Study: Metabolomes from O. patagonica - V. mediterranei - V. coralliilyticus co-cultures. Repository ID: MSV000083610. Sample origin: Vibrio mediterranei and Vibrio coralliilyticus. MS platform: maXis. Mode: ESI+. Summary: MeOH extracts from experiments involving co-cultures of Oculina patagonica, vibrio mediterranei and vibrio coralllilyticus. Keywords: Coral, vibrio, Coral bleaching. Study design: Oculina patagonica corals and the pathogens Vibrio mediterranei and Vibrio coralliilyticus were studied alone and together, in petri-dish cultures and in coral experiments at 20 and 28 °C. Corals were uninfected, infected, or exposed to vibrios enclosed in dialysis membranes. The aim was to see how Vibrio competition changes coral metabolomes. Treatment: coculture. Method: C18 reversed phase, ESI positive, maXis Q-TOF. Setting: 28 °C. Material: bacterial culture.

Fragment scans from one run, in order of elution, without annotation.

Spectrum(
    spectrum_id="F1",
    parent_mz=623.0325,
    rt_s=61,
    peakList=[(123.995, 5), (125.992, 7), (191.957, 5), (248.919, 5), (248.977, 4), (270.000, 7), (270.980, 10), (287.951, 6), (289.946, 8), (290.926, 5), (291.939, 5), (309.949, 5), (331.950, 13), (332.936, 6), (351.962, 16), (353.962, 9), (354.947, 4), (371.957, 4), (391.972, 5), (393.968, 31), (413.976, 13), (414.981, 5), (415.969, 16), (416.951, 4), (455.983, 17), (457.986, 5), (475.994, 20), (477.987, 34), (478.988, 9), (496.000, 4), (540.007, 100), (541.005, 18), (558.021, 36), (559.028, 5), (602.024, 7), (623.030, 79)]
)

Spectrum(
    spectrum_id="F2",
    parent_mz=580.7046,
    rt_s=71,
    peakList=[(113.093, 20), (130.051, 69), (131.088, 19), (144.063, 22), (147.077, 52), (147.100, 21), (185.037, 21), (185.059, 35), (201.125, 70), (202.129, 28), (203.103, 21), (227.061, 19), (228.067, 28), (229.104, 34), (244.132, 32), (245.083, 33), (247.118, 21), (258.146, 21), (262.104, 100), (286.110, 20), (292.125, 24), (300.126, 20), (308.141, 19), (340.156, 30), (343.127, 19), (351.163, 18), (369.177, 30), (386.157, 43), (397.132, 40), (408.119, 18), (426.102, 21), (426.162, 22), (543.244, 22), (559.195, 19), (564.166, 21), (573.217, 43)]
)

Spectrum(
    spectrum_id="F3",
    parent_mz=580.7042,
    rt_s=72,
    peakList=[(100.026, 21), (130.049, 85), (132.044, 21), (147.053, 23), (147.078, 31), (183.109, 19), (201.123, 100), (202.083, 60), (202.123, 21), (216.096, 23), (227.071, 24), (229.115, 32), (244.090, 22), (244.127, 25), (245.137, 21), (246.041, 22), (256.095, 22), (259.096, 42), (262.105, 85), (264.912, 20), (268.090, 31), (321.163, 22), (378.157, 21), (397.119, 20), (397.153, 22), (408.148, 21), (415.138, 22), (419.673, 20), (426.158, 32), (427.155, 31), (444.175, 29), (461.152, 23), (484.212, 25), (545.217, 28), (553.215, 25), (571.240, 23)]
)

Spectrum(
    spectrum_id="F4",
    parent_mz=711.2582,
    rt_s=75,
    peakList=[(139.088, 27), (155.079, 7), (167.080, 38), (185.094, 7), (199.107, 21), (225.091, 6), (227.103, 35), (228.111, 6), (229.115, 9), (244.134, 7), (250.123, 13), (252.100, 7), (265.060, 12), (268.129, 9), (278.122, 8), (296.126, 55), (315.138, 7), (321.157, 33), (322.084, 6), (324.147, 7), (326.171, 13), (332.142, 7), (344.181, 61), (345.190, 13), (349.151, 15), (350.072, 7), (394.099, 11), (395.194, 8), (413.203, 100), (414.210, 19), (450.193, 12), (478.187, 24), (484.244, 8), (595.275, 11), (613.292, 19), (614.279, 7)]
)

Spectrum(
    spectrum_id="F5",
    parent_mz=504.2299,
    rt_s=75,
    peakList=[(117.062, 16), (129.066, 14), (130.051, 23), (130.088, 12), (132.100, 14), (133.062, 100), (171.080, 16), (171.121, 14), (181.065, 12), (185.107, 13), (195.074, 21), (197.125, 21), (199.073, 28), (199.105, 34), (200.103, 13), (209.054, 22), (227.068, 15), (227.102, 13), (229.062, 12), (241.080, 33), (243.131, 40), (244.091, 83), (246.101, 14), (250.072, 17), (255.170, 15), (256.124, 13), (258.089, 12), (259.086, 20), (264.127, 12), (314.129, 13), (344.180, 22), (346.162, 12), (346.181, 14), (357.212, 13), (373.135, 31), (453.200, 14)]
)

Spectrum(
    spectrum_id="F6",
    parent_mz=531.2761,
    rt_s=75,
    peakList=[(114.039, 8), (128.106, 10), (129.069, 10), (129.103, 18), (130.048, 8), (141.099, 8), (147.078, 42), (147.132, 11), (148.081, 9), (154.100, 9), (157.060, 12), (157.090, 9), (178.094, 7), (185.059, 10), (187.084, 7), (201.126, 13), (209.060, 8), (213.083, 8), (226.075, 12), (227.102, 23), (230.128, 10), (234.110, 12), (244.091, 11), (244.129, 100), (245.094, 16), (245.135, 11), (261.119, 16), (266.178, 9), (270.164, 10), (287.118, 9), (295.214, 8), (343.172, 8), (353.204, 8), (355.113, 11), (417.210, 10), (466.222, 10)]
)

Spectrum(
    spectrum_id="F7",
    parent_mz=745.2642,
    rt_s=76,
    peakList=[(120.087, 28), (127.069, 20), (129.106, 41), (130.050, 17), (140.012, 18), (165.106, 23), (198.093, 21), (199.074, 39), (228.064, 20), (231.104, 19), (245.142, 20), (276.131, 55), (281.076, 19), (297.048, 25), (310.103, 23), (311.088, 38), (328.112, 63), (328.160, 18), (334.110, 18), (397.125, 93), (398.094, 25), (398.134, 35), (415.144, 100), (416.148, 35), (417.147, 18), (426.058, 17), (426.095, 35), (456.170, 30), (495.106, 55), (500.229, 27), (510.214, 35), (513.122, 28), (608.189, 31), (647.283, 22), (743.268, 18), (745.270, 19)]
)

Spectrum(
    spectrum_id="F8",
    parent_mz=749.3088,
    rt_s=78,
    peakList=[(101.075, 10), (120.080, 77), (121.094, 9), (130.053, 11), (147.077, 44), (165.104, 54), (198.096, 12), (233.132, 9), (241.081, 30), (242.076, 10), (248.137, 20), (259.103, 40), (259.136, 12), (260.104, 13), (262.151, 9), (266.179, 9), (276.131, 100), (277.137, 18), (293.077, 17), (300.123, 20), (310.126, 10), (310.758, 9), (311.089, 50), (328.121, 18), (345.155, 69), (346.155, 11), (360.155, 8), (387.161, 14), (397.182, 10), (438.178, 9), (457.162, 13), (474.213, 11), (485.075, 8), (620.111, 9), (732.259, 9), (749.303, 44)]
)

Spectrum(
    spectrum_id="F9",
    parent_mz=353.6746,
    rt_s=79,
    peakList=[(103.052, 15), (120.077, 21), (127.085, 32), (129.106, 35), (130.086, 17), (136.085, 17), (141.068, 36), (147.115, 100), (148.087, 16), (155.083, 16), (155.118, 16), (159.077, 15), (168.078, 24), (175.091, 52), (178.084, 20), (183.074, 24), (183.113, 22), (190.102, 16), (194.093, 18), (200.106, 15), (209.132, 16), (219.151, 21), (225.155, 15), (226.117, 15), (228.063, 24), (233.098, 31), (240.140, 19), (243.081, 15), (244.111, 19), (256.129, 19), (260.193, 42), (267.072, 19), (294.143, 19), (301.104, 21), (303.088, 18), (328.115, 15)]
)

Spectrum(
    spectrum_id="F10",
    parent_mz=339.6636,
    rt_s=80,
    peakList=[(102.057, 15), (110.071, 15), (130.049, 19), (136.078, 24), (148.080, 12), (151.064, 13), (165.100, 12), (183.096, 12), (190.063, 14), (193.071, 14), (195.087, 12), (207.090, 23), (209.090, 12), (209.103, 14), (227.106, 19), (235.083, 100), (236.085, 25), (237.086, 12), (241.109, 13), (244.132, 30), (248.113, 23), (250.085, 12), (253.170, 17), (267.116, 16), (289.107, 14), (294.123, 31), (295.131, 12), (304.103, 71), (305.118, 32), (309.076, 12), (320.126, 12), (322.111, 58), (323.123, 12), (323.152, 12), (324.130, 19), (338.128, 12)]
)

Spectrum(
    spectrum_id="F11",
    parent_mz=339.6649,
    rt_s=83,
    peakList=[(120.076, 13), (130.047, 13), (135.093, 13), (136.076, 39), (136.115, 20), (147.041, 19), (147.079, 19), (150.103, 14), (161.068, 16), (166.058, 14), (166.085, 14), (189.071, 12), (199.070, 13), (209.050, 16), (209.100, 34), (215.094, 14), (217.072, 35), (221.940, 13), (227.100, 45), (233.103, 13), (235.045, 13), (235.082, 100), (236.085, 24), (239.110, 12), (244.138, 15), (249.073, 15), (266.127, 16), (281.060, 16), (287.114, 13), (288.075, 14), (294.119, 54), (295.085, 13), (304.066, 14), (304.102, 80), (305.102, 25), (322.112, 72)]
)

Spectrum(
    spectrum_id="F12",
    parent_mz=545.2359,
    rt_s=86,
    peakList=[(102.061, 14), (125.073, 88), (127.090, 12), (129.102, 30), (130.053, 27), (130.064, 43), (139.097, 14), (147.078, 25), (159.094, 91), (169.137, 12), (170.065, 12), (170.139, 12), (187.085, 20), (201.079, 12), (202.089, 34), (213.086, 17), (220.066, 13), (226.150, 15), (245.091, 15), (253.101, 13), (256.144, 100), (257.145, 26), (262.103, 41), (283.104, 67), (284.111, 33), (284.140, 36), (285.092, 15), (286.083, 14), (300.161, 11), (302.106, 18), (303.167, 11), (330.095, 11), (399.159, 34), (421.232, 12), (431.165, 16), (448.191, 21)]
)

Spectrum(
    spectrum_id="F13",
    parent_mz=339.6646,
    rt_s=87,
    peakList=[(110.069, 12), (129.103, 14), (130.047, 37), (130.093, 12), (134.029, 16), (136.073, 22), (147.077, 32), (148.080, 15), (155.089, 23), (161.070, 17), (177.105, 16), (183.116, 27), (184.067, 13), (195.084, 14), (206.115, 12), (209.115, 26), (210.074, 22), (219.055, 16), (224.084, 13), (227.096, 12), (235.083, 100), (236.089, 25), (242.052, 14), (244.129, 34), (245.145, 13), (250.098, 15), (263.066, 12), (266.122, 14), (266.139, 13), (281.145, 12), (294.124, 22), (304.105, 93), (305.107, 42), (310.193, 12), (322.115, 96), (323.142, 17)]
)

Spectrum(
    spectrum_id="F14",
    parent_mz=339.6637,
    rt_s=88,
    peakList=[(97.072, 11), (100.076, 11), (110.074, 10), (111.077, 13), (147.050, 9), (147.081, 14), (148.080, 11), (153.100, 9), (155.098, 8), (171.076, 8), (174.091, 9), (193.070, 9), (195.125, 10), (198.097, 10), (199.062, 11), (208.108, 11), (209.098, 9), (217.078, 9), (218.076, 12), (219.084, 16), (227.097, 21), (235.082, 98), (244.128, 22), (245.116, 12), (249.100, 11), (276.102, 9), (279.099, 9), (294.117, 22), (295.116, 12), (304.105, 100), (305.103, 25), (306.014, 9), (315.181, 9), (322.117, 46), (323.143, 10), (326.128, 8)]
)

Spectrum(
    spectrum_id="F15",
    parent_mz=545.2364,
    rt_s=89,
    peakList=[(125.072, 55), (127.087, 11), (129.102, 19), (130.055, 25), (147.074, 36), (155.085, 19), (159.091, 100), (167.079, 11), (169.078, 14), (181.071, 12), (213.092, 25), (217.082, 12), (226.155, 29), (244.089, 13), (244.164, 17), (245.073, 12), (256.143, 72), (257.148, 20), (262.112, 25), (269.049, 16), (274.120, 31), (283.109, 79), (284.110, 31), (284.135, 43), (302.108, 18), (336.101, 13), (349.048, 14), (389.247, 11), (399.163, 38), (400.170, 12), (413.141, 12), (419.245, 13), (431.160, 24), (542.704, 11), (543.304, 13), (545.230, 21)]
)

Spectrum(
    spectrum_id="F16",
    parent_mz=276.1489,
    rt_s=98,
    peakList=[(110.073, 85), (111.081, 8), (116.072, 22), (120.082, 36), (121.036, 11), (129.106, 14), (131.069, 8), (143.122, 10), (146.066, 21), (155.093, 38), (156.079, 10), (159.091, 13), (161.098, 9), (164.117, 10), (176.080, 15), (186.088, 23), (188.072, 100), (191.091, 12), (202.081, 8), (205.079, 12), (205.097, 31), (207.076, 13), (208.063, 10), (220.118, 11), (221.100, 12), (226.086, 13), (230.058, 8), (231.117, 11), (234.114, 11), (243.085, 9), (246.097, 12), (248.115, 29), (249.098, 35), (251.133, 8), (260.109, 11), (266.122, 31)]
)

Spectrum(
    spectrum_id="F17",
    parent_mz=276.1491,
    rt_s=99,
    peakList=[(101.073, 12), (102.061, 13), (110.075, 100), (116.070, 38), (117.088, 12), (120.082, 11), (121.039, 10), (130.065, 28), (140.083, 11), (144.085, 17), (146.061, 25), (154.104, 13), (155.096, 40), (158.091, 19), (167.118, 11), (169.079, 10), (176.081, 12), (178.051, 10), (188.072, 47), (205.094, 20), (206.104, 12), (213.088, 12), (221.103, 20), (223.161, 13), (226.117, 12), (227.118, 18), (232.126, 13), (233.137, 17), (248.110, 21), (249.098, 39), (250.096, 15), (254.131, 10), (259.092, 14), (260.116, 17), (266.119, 86), (267.136, 12)]
)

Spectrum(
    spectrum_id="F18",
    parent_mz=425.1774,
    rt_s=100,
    peakList=[(102.056, 11), (120.082, 10), (130.047, 10), (134.045, 43), (168.066, 10), (181.061, 12), (182.091, 9), (185.094, 10), (192.085, 9), (197.129, 13), (203.067, 9), (203.103, 52), (213.088, 27), (215.143, 14), (217.081, 12), (217.116, 9), (226.115, 17), (227.064, 14), (231.095, 29), (232.098, 10), (244.095, 18), (244.124, 10), (245.077, 100), (246.076, 16), (269.114, 10), (271.161, 11), (285.116, 10), (298.143, 10), (305.232, 10), (310.100, 9), (312.152, 11), (328.111, 12), (329.114, 9), (344.181, 12), (346.124, 57), (423.198, 9)]
)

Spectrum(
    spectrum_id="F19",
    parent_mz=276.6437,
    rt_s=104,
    peakList=[(110.072, 100), (116.078, 15), (117.069, 8), (121.034, 9), (124.089, 9), (131.027, 8), (131.072, 7), (139.076, 8), (155.084, 11), (156.066, 7), (169.133, 14), (177.102, 7), (182.083, 7), (185.088, 9), (191.084, 7), (192.101, 10), (195.074, 8), (196.127, 12), (197.103, 10), (197.167, 7), (209.109, 7), (213.086, 12), (213.121, 11), (223.139, 8), (226.158, 10), (227.113, 49), (236.139, 7), (243.044, 9), (246.117, 8), (249.100, 20), (254.171, 11), (259.098, 7), (260.114, 17), (265.112, 10), (266.128, 44), (270.103, 8)]
)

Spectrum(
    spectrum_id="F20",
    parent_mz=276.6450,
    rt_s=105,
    peakList=[(110.072, 100), (111.074, 26), (112.057, 9), (114.104, 11), (116.072, 27), (117.072, 11), (124.029, 11), (130.063, 16), (131.084, 9), (136.070, 8), (139.089, 12), (155.096, 19), (157.078, 8), (158.976, 10), (166.055, 10), (167.084, 21), (176.082, 9), (179.137, 10), (188.041, 12), (195.076, 16), (197.022, 10), (207.091, 9), (209.119, 20), (215.097, 12), (220.125, 9), (223.088, 12), (223.160, 36), (227.110, 21), (237.093, 10), (248.115, 13), (249.072, 11), (250.102, 11), (251.150, 15), (255.155, 9), (260.133, 9), (260.201, 11)]
)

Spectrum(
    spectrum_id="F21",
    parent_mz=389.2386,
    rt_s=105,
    peakList=[(110.073, 19), (113.086, 14), (115.053, 13), (120.067, 19), (126.053, 19), (129.102, 71), (130.048, 22), (130.106, 29), (131.077, 17), (144.079, 14), (152.142, 14), (155.094, 21), (157.097, 23), (159.075, 21), (170.066, 18), (171.111, 49), (174.097, 14), (183.152, 12), (184.072, 15), (185.052, 13), (201.094, 14), (205.076, 20), (209.129, 13), (217.119, 25), (219.136, 18), (224.068, 16), (229.154, 100), (230.113, 16), (230.162, 13), (235.110, 18), (244.129, 14), (258.141, 26), (268.108, 12), (298.181, 17), (310.141, 14), (346.110, 14)]
)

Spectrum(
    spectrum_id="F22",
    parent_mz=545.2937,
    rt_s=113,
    peakList=[(101.067, 8), (130.107, 10), (131.120, 13), (147.045, 12), (147.077, 15), (148.083, 8), (161.092, 16), (161.116, 8), (173.128, 9), (185.093, 9), (187.070, 9), (187.145, 8), (196.107, 9), (199.109, 8), (200.178, 8), (213.083, 9), (226.117, 28), (227.095, 21), (229.066, 13), (231.098, 14), (239.119, 8), (241.089, 9), (243.134, 9), (244.129, 100), (245.136, 11), (251.111, 8), (259.083, 12), (271.065, 8), (272.150, 8), (284.157, 8), (326.132, 14), (328.146, 16), (342.088, 10), (345.166, 24), (358.190, 9), (445.240, 10)]
)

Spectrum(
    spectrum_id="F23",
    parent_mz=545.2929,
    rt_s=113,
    peakList=[(128.087, 6), (130.051, 11), (147.072, 28), (148.077, 6), (171.074, 9), (181.064, 11), (181.097, 6), (187.069, 6), (189.087, 13), (197.096, 6), (197.135, 6), (201.088, 12), (201.121, 5), (214.121, 9), (226.120, 20), (227.114, 8), (228.138, 7), (230.106, 14), (231.096, 9), (232.099, 7), (234.112, 6), (244.085, 11), (244.127, 100), (248.117, 8), (268.133, 6), (300.160, 5), (302.134, 6), (326.138, 8), (327.136, 6), (345.178, 14), (346.086, 7), (346.175, 6), (357.190, 5), (378.088, 7), (403.093, 6), (444.316, 6)]
)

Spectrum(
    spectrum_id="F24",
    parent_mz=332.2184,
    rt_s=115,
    peakList=[(98.090, 6), (101.069, 6), (103.056, 4), (112.114, 6), (113.078, 8), (114.079, 8), (116.072, 5), (126.088, 6), (130.103, 8), (132.994, 5), (138.089, 8), (140.137, 5), (141.100, 11), (142.123, 14), (143.118, 6), (147.112, 6), (148.114, 7), (152.037, 5), (169.094, 12), (169.131, 5), (187.142, 100), (187.194, 8), (188.094, 6), (188.148, 7), (197.126, 7), (204.114, 5), (213.051, 9), (245.133, 6), (250.073, 4), (250.171, 5), (263.092, 6), (281.027, 6), (289.162, 5), (295.125, 5), (316.203, 6), (324.080, 4)]
)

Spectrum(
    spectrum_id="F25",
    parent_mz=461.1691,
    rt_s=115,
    peakList=[(101.950, 6), (102.055, 12), (130.052, 16), (130.086, 9), (132.101, 7), (139.094, 8), (147.075, 7), (155.065, 5), (159.090, 10), (167.048, 6), (167.083, 100), (168.053, 7), (168.087, 6), (171.114, 6), (181.095, 8), (187.113, 7), (195.080, 8), (201.042, 6), (201.087, 45), (201.123, 7), (202.090, 8), (203.062, 7), (203.091, 6), (211.109, 9), (215.084, 9), (229.083, 7), (229.109, 6), (242.899, 7), (243.084, 6), (268.130, 6), (281.092, 6), (281.946, 6), (288.120, 8), (292.064, 8), (326.102, 6), (333.102, 10)]
)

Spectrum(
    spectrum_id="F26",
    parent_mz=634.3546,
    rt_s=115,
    peakList=[(120.066, 7), (136.074, 7), (142.090, 7), (147.072, 11), (167.081, 8), (180.071, 10), (187.070, 8), (199.108, 8), (209.124, 12), (210.170, 7), (215.143, 10), (227.103, 23), (234.147, 9), (244.131, 100), (245.131, 11), (246.131, 9), (248.145, 8), (256.160, 25), (258.110, 9), (280.175, 8), (286.189, 9), (292.120, 8), (292.168, 23), (298.163, 8), (300.104, 9), (300.169, 9), (315.144, 10), (334.059, 8), (343.214, 8), (344.191, 16), (345.186, 15), (372.117, 8), (391.235, 27), (392.242, 8), (448.107, 9), (634.355, 14)]
)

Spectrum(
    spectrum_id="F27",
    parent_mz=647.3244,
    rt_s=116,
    peakList=[(102.056, 15), (136.066, 15), (147.078, 17), (157.098, 16), (171.114, 45), (183.115, 20), (197.133, 22), (199.112, 16), (201.088, 32), (202.094, 15), (215.139, 36), (217.081, 25), (217.157, 20), (227.096, 19), (229.127, 31), (239.218, 19), (243.135, 100), (243.170, 26), (244.136, 53), (249.106, 19), (254.143, 18), (274.128, 17), (275.073, 32), (278.144, 17), (284.109, 22), (296.085, 15), (314.170, 56), (315.178, 49), (323.093, 16), (345.190, 17), (373.189, 16), (385.247, 23), (402.218, 17), (489.083, 19), (493.218, 26), (609.205, 18)]
)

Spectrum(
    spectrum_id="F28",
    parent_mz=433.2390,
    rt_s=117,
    peakList=[(113.082, 18), (120.083, 10), (127.078, 7), (130.068, 12), (136.071, 7), (138.053, 16), (157.087, 7), (158.095, 15), (158.143, 10), (159.115, 9), (161.076, 7), (175.128, 11), (181.037, 7), (187.109, 8), (198.995, 8), (215.104, 8), (216.016, 7), (228.105, 6), (229.151, 8), (231.111, 25), (232.121, 6), (236.111, 6), (239.138, 12), (240.136, 6), (244.128, 7), (279.151, 9), (284.178, 7), (311.098, 7), (316.144, 6), (336.188, 58), (337.197, 13), (338.245, 6), (346.879, 6), (355.177, 7), (374.157, 10), (433.243, 100)]
)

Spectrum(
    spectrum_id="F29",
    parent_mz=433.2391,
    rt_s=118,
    peakList=[(115.109, 14), (116.080, 11), (120.083, 51), (129.099, 11), (130.061, 17), (130.103, 21), (136.078, 14), (138.055, 15), (154.105, 14), (155.083, 11), (158.092, 36), (170.109, 12), (171.092, 11), (186.134, 10), (189.100, 13), (190.126, 11), (192.037, 10), (198.076, 11), (203.121, 10), (204.150, 16), (223.107, 19), (231.120, 19), (235.106, 24), (239.140, 33), (247.115, 16), (253.019, 15), (253.130, 10), (259.112, 15), (266.158, 13), (270.136, 10), (274.160, 11), (277.121, 11), (283.106, 21), (336.188, 70), (390.262, 18), (433.239, 100)]
)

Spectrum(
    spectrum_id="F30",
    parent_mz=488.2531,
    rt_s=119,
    peakList=[(102.054, 12), (109.024, 14), (120.083, 29), (126.055, 13), (130.053, 15), (138.048, 14), (147.074, 27), (152.986, 13), (167.081, 16), (178.022, 22), (183.119, 25), (197.122, 16), (198.133, 14), (200.096, 12), (200.136, 14), (201.101, 11), (215.133, 21), (217.125, 67), (218.116, 10), (218.136, 18), (227.052, 13), (227.122, 12), (241.133, 10), (242.080, 10), (244.127, 100), (244.171, 11), (265.113, 11), (299.122, 13), (300.182, 15), (341.177, 38), (342.178, 15), (359.146, 10), (394.169, 10), (416.115, 10), (467.115, 13), (476.164, 12)]
)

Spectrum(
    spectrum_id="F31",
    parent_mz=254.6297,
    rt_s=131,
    peakList=[(99.063, 10), (110.073, 100), (111.076, 17), (111.102, 6), (112.088, 6), (122.071, 8), (125.114, 9), (126.052, 15), (129.104, 14), (140.012, 6), (141.064, 24), (143.116, 6), (156.079, 14), (158.121, 11), (159.026, 10), (159.108, 6), (165.078, 5), (166.058, 7), (166.203, 7), (167.118, 9), (169.093, 5), (170.142, 5), (176.011, 4), (178.134, 21), (185.097, 7), (205.149, 6), (207.146, 6), (210.063, 7), (210.108, 9), (213.123, 6), (214.115, 7), (227.116, 31), (228.115, 19), (234.127, 9), (238.109, 8), (251.148, 5)]
)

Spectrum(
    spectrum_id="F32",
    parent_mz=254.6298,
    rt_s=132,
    peakList=[(110.071, 100), (120.081, 8), (122.070, 5), (130.076, 6), (134.073, 4), (136.091, 5), (143.114, 11), (156.078, 9), (158.059, 4), (165.107, 6), (166.059, 6), (167.092, 5), (178.131, 9), (181.108, 15), (181.131, 6), (188.119, 4), (188.985, 5), (189.101, 5), (190.084, 5), (195.112, 11), (205.092, 4), (209.099, 9), (210.084, 5), (210.139, 5), (211.889, 5), (223.156, 4), (223.179, 4), (227.116, 41), (228.118, 7), (230.172, 4), (233.140, 7), (234.125, 8), (235.090, 6), (237.094, 8), (239.011, 5), (251.156, 5)]
)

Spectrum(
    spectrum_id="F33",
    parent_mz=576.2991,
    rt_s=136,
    peakList=[(120.081, 6), (155.092, 5), (183.149, 6), (195.109, 5), (198.123, 4), (215.138, 9), (217.082, 6), (217.122, 53), (218.120, 8), (226.116, 11), (235.117, 15), (236.120, 5), (245.127, 31), (246.131, 6), (249.096, 9), (266.123, 21), (314.169, 100), (315.174, 17), (331.160, 27), (332.169, 7), (349.178, 5), (363.178, 21), (363.680, 6), (405.723, 7), (406.221, 5), (419.718, 15), (420.219, 6), (428.212, 59), (429.220, 9), (468.240, 6), (470.241, 6), (500.239, 9), (517.257, 5), (524.302, 5), (573.312, 12), (576.292, 25)]
)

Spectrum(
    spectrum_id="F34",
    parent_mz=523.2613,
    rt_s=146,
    peakList=[(110.071, 4), (120.082, 6), (129.101, 5), (132.075, 7), (187.105, 4), (199.108, 5), (201.125, 14), (202.125, 4), (203.104, 5), (209.053, 3), (215.112, 5), (217.083, 4), (217.119, 100), (218.123, 8), (226.119, 4), (227.114, 5), (229.120, 5), (231.095, 3), (243.116, 5), (244.085, 4), (244.114, 4), (265.080, 3), (291.133, 4), (320.160, 3), (324.085, 4), (325.224, 4), (340.115, 3), (340.158, 3), (341.104, 4), (358.151, 6), (424.191, 3), (457.235, 4), (463.229, 6), (474.209, 4), (504.264, 3), (523.268, 3)]
)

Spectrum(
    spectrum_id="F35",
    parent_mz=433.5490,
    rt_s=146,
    peakList=[(110.072, 38), (155.090, 10), (166.062, 10), (166.086, 16), (183.155, 15), (199.108, 22), (204.077, 12), (208.115, 17), (209.091, 29), (211.146, 13), (217.119, 60), (221.107, 39), (235.118, 13), (259.132, 10), (268.135, 15), (285.102, 20), (286.154, 39), (296.158, 21), (310.143, 61), (314.179, 15), (315.143, 10), (324.142, 15), (332.657, 39), (333.160, 10), (349.176, 10), (356.176, 11), (356.664, 13), (363.179, 21), (364.180, 10), (373.161, 10), (374.176, 41), (374.674, 12), (388.171, 100), (388.674, 30), (391.201, 12), (413.164, 29)]
)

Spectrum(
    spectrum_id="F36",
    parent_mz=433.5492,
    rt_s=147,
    peakList=[(101.073, 18), (110.073, 33), (155.092, 21), (156.078, 14), (166.062, 14), (183.149, 29), (199.108, 25), (217.116, 55), (221.101, 40), (226.119, 17), (235.119, 16), (266.119, 15), (278.144, 17), (285.099, 37), (286.148, 35), (292.137, 14), (294.126, 18), (296.157, 28), (301.151, 17), (302.161, 14), (310.139, 46), (314.166, 27), (324.138, 26), (332.653, 33), (333.159, 16), (342.166, 15), (349.161, 17), (350.161, 13), (356.167, 33), (374.166, 17), (388.168, 100), (388.670, 45), (389.169, 17), (391.166, 17), (413.163, 24), (414.160, 13)]
)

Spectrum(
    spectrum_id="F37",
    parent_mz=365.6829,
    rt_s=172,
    peakList=[(110.071, 54), (112.086, 17), (120.089, 16), (127.086, 16), (129.115, 26), (132.083, 17), (147.113, 26), (151.047, 16), (155.061, 16), (158.046, 19), (159.096, 19), (166.085, 19), (167.082, 41), (168.114, 16), (169.063, 16), (173.128, 28), (195.120, 26), (213.100, 26), (213.154, 19), (215.141, 19), (222.160, 17), (226.151, 28), (227.069, 30), (231.098, 18), (244.166, 100), (245.172, 25), (250.114, 18), (250.176, 21), (251.167, 18), (294.112, 29), (297.092, 20), (317.167, 21), (329.144, 16), (331.185, 19), (347.205, 16), (353.211, 21)]
)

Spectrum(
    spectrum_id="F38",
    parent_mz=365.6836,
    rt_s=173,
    peakList=[(98.062, 24), (101.105, 19), (110.071, 57), (115.084, 17), (120.084, 50), (131.090, 18), (136.077, 28), (147.079, 20), (147.112, 29), (155.077, 29), (156.075, 20), (167.081, 83), (169.134, 18), (177.078, 17), (188.074, 30), (206.094, 30), (206.116, 19), (207.126, 20), (213.098, 20), (215.143, 28), (216.073, 18), (217.140, 46), (221.116, 31), (222.124, 26), (223.151, 21), (227.158, 22), (234.150, 25), (244.166, 100), (245.129, 24), (246.188, 20), (251.127, 23), (258.156, 21), (263.134, 23), (294.175, 33), (354.160, 21), (355.154, 31)]
)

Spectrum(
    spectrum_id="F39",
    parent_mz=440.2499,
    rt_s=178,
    peakList=[(110.074, 15), (120.080, 16), (129.101, 32), (130.049, 25), (132.043, 11), (136.073, 57), (140.074, 12), (147.077, 38), (147.118, 21), (156.077, 12), (169.133, 23), (181.135, 14), (183.146, 13), (186.124, 17), (197.127, 38), (202.102, 11), (211.154, 14), (217.131, 46), (226.116, 42), (228.105, 11), (229.148, 12), (230.116, 23), (232.056, 11), (235.109, 11), (238.154, 11), (244.128, 100), (244.161, 17), (245.129, 28), (257.173, 12), (261.086, 11), (266.120, 11), (278.147, 16), (284.118, 11), (292.165, 23), (326.173, 23), (339.198, 15)]
)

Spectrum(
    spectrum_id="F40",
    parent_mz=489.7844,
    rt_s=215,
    peakList=[(115.085, 6), (134.071, 5), (136.075, 13), (155.081, 9), (167.121, 5), (173.128, 50), (174.133, 7), (183.147, 6), (201.124, 8), (213.131, 5), (217.134, 12), (226.118, 34), (227.127, 7), (229.154, 100), (230.156, 17), (235.146, 7), (243.107, 7), (244.130, 7), (245.127, 12), (263.139, 8), (268.169, 6), (308.159, 5), (312.169, 5), (323.166, 5), (326.205, 57), (327.210, 11), (337.224, 6), (340.160, 62), (341.162, 8), (399.196, 6), (409.177, 5), (425.250, 13), (426.240, 6), (437.214, 5), (453.245, 24), (454.250, 9)]
)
